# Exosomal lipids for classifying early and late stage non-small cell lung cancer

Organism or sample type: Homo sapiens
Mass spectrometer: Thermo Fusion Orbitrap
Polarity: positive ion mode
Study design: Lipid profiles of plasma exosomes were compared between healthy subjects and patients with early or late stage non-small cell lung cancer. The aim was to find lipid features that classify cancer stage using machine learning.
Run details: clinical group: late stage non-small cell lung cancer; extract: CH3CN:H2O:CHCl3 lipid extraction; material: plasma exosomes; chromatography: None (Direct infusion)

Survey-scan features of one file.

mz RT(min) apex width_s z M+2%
267.159 8.20 4.0e5 32 - -
269.138 8.20 3.7e5 43 - -
516.302 8.20 3.6e5 108 - -
241.143 8.20 3.5e5 38 - -
336.326 8.20 3.3e5 59 - -
257.138 8.20 3.0e5 43 - -
472.275 8.20 3.0e5 102 - -
237.148 8.20 2.9e5 38 - -
327.217 8.20 2.9e5 27 - -
583.470 8.20 2.7e5 75 1 -
283.190 8.20 2.7e5 38 - -
285.170 8.20 2.6e5 27 - -
473.399 8.20 2.5e5 48 1 -
227.128 8.20 2.4e5 32 - -
269.175 8.20 2.4e5 38 - -
191.107 8.20 2.3e5 43 - -
297.170 8.20 2.3e5 38 - -
223.133 8.20 2.3e5 38 - -
253.143 8.20 2.2e5 38 - -
564.499 8.20 2.1e5 54 - -
325.201 8.20 2.1e5 38 - -
295.190 8.20 2.1e5 43 - -
255.123 8.20 2.1e5 32 - -
207.174 8.20 2.1e5 43 - -
197.117 8.20 2.0e5 38 - -
251.164 8.20 1.9e5 43 - -
665.461 8.20 1.9e5 178 - -
313.201 8.20 1.8e5 38 - -
265.180 8.20 1.8e5 48 - -
359.256 8.20 1.8e5 43 - -
317.209 8.20 1.8e5 43 - -
354.337 8.20 1.7e5 22 - -
209.154 8.20 1.7e5 81 - -
348.238 8.20 1.7e5 38 - -
272.258 8.20 1.6e5 291 - -
281.175 8.20 1.6e5 32 - -
217.159 8.20 1.6e5 65 - -
682.671 8.20 1.6e5 151 - -
360.238 8.20 1.5e5 86 - -
211.096 8.20 1.5e5 43 - -
295.227 8.20 1.5e5 27 - -
606.546 8.20 1.5e5 54 - -
274.165 8.20 1.5e5 70 - -
223.096 8.20 1.5e5 54 - -
241.107 8.20 1.5e5 38 - -
279.120 8.20 1.5e5 32 - -
301.165 8.20 1.5e5 43 - -
824.770 8.20 1.5e5 291 - -
199.133 8.20 1.4e5 43 - -
207.138 8.20 1.4e5 70 - -
283.154 8.20 1.4e5 38 - -
333.204 8.20 1.4e5 43 - -
225.148 8.20 1.4e5 43 - -
281.211 8.20 1.3e5 43 - -
593.489 8.20 1.3e5 43 - -
289.177 8.20 1.3e5 43 - -
300.290 8.20 1.3e5 285 - -
282.279 8.20 1.2e5 65 - -
297.206 8.20 1.2e5 38 - -
340.357 8.20 1.2e5 291 - -
213.112 8.20 1.2e5 43 - -
344.243 8.20 1.2e5 43 - -
236.177 8.20 1.2e5 48 - -
320.207 8.20 1.2e5 43 - -
279.195 8.20 1.1e5 43 - -
291.195 8.20 1.1e5 75 - -
301.211 8.20 1.1e5 291 - -
315.180 8.20 1.1e5 65 - -
311.222 8.20 1.1e5 54 - -
692.480 8.20 1.1e5 43 - -
227.164 8.20 1.1e5 81 - -
200.237 8.20 1.0e5 102 - -
328.248 8.20 1.0e5 32 - -
271.118 8.20 1.0e5 32 - -
244.154 8.20 1.0e5 32 - -
286.201 8.20 9.9e4 48 - -
263.164 8.20 9.8e4 59 - -
376.269 8.20 9.7e4 59 - -
183.102 8.20 9.7e4 86 - -
249.148 8.20 9.7e4 32 - -
323.222 8.20 9.6e4 48 - -
302.269 8.20 9.5e4 226 - -
307.152 8.20 9.5e4 54 - -
341.232 8.20 9.4e4 32 - -
181.122 8.20 9.2e4 54 - -
505.425 8.20 9.1e4 54 - -
738.733 8.20 9.1e4 285 - -
293.211 8.20 8.8e4 22 - -
177.091 8.20 8.8e4 27 - -
237.185 8.20 8.8e4 27 - -
265.216 8.20 8.8e4 27 - -
285.133 8.20 8.7e4 16 - -
371.316 8.20 8.4e4 296 - -
263.201 8.20 8.3e4 27 - -
361.235 8.20 8.1e4 32 - -
288.181 8.20 7.9e4 65 - -
229.143 8.20 7.9e4 27 - -
788.672 8.20 7.4e4 285 - -
257.102 8.20 7.4e4 32 - -
432.368 8.20 7.3e4 65 - -
330.227 8.20 7.0e4 48 - -
533.456 8.20 6.9e4 43 - -
582.465 8.20 6.5e4 43 - -
459.280 8.20 6.2e4 54 - -
205.159 8.20 6.1e4 113 - -
335.183 8.20 5.8e4 27 - -
337.162 8.20 5.8e4 22 - -
202.078 8.29 4.7e6 302 1 -
203.086 8.29 1.6e6 302 1 -
203.085 8.77 1.6e5 23 - -
202.078 8.86 5.5e5 41 1 -
590.426 9.44 1.4e6 22 1 4
546.400 9.44 1.2e6 22 - -
665.272 9.44 7.4e5 22 1 -
683.283 9.44 5.0e5 16 1 -
371.146 9.44 3.4e5 22 - -
678.327 9.44 2.7e5 16 - -
503.377 9.44 2.3e5 22 - -
444.405 9.44 1.9e5 16 - -
413.266 9.44 1.7e5 22 - -
1054.297 9.44 1.6e5 22 - -
980.278 9.44 1.6e5 22 1 54
414.321 9.44 1.5e5 27 - -
906.259 9.44 1.5e5 22 - -
714.364 9.44 1.4e5 16 - -
459.351 9.44 1.4e5 27 - -
386.186 9.44 1.3e5 16 - -
661.320 9.44 1.2e5 16 - -
369.110 9.44 1.2e5 27 - -
604.442 9.44 1.1e5 22 - -
1128.315 9.44 1.1e5 39 - -
403.231 9.44 1.1e5 16 - -
242.284 9.44 9.2e4 22 - -
482.530 9.44 8.9e4 27 - -
560.416 9.44 8.6e4 27 - -
692.494 9.44 8.5e4 32 - -
995.419 9.44 8.2e4 22 - -
648.468 9.44 8.0e4 27 - -
389.113 9.44 7.1e4 27 - -
736.521 9.44 6.7e4 22 - -
420.319 9.44 4.7e4 38 - -
904.832 9.53 6.3e4 27 - -
368.425 9.53 4.9e4 32 - -
902.817 9.62 1.6e5 32 - -
768.708 9.62 4.1e4 43 - -
874.786 9.80 4.9e5 38 - -
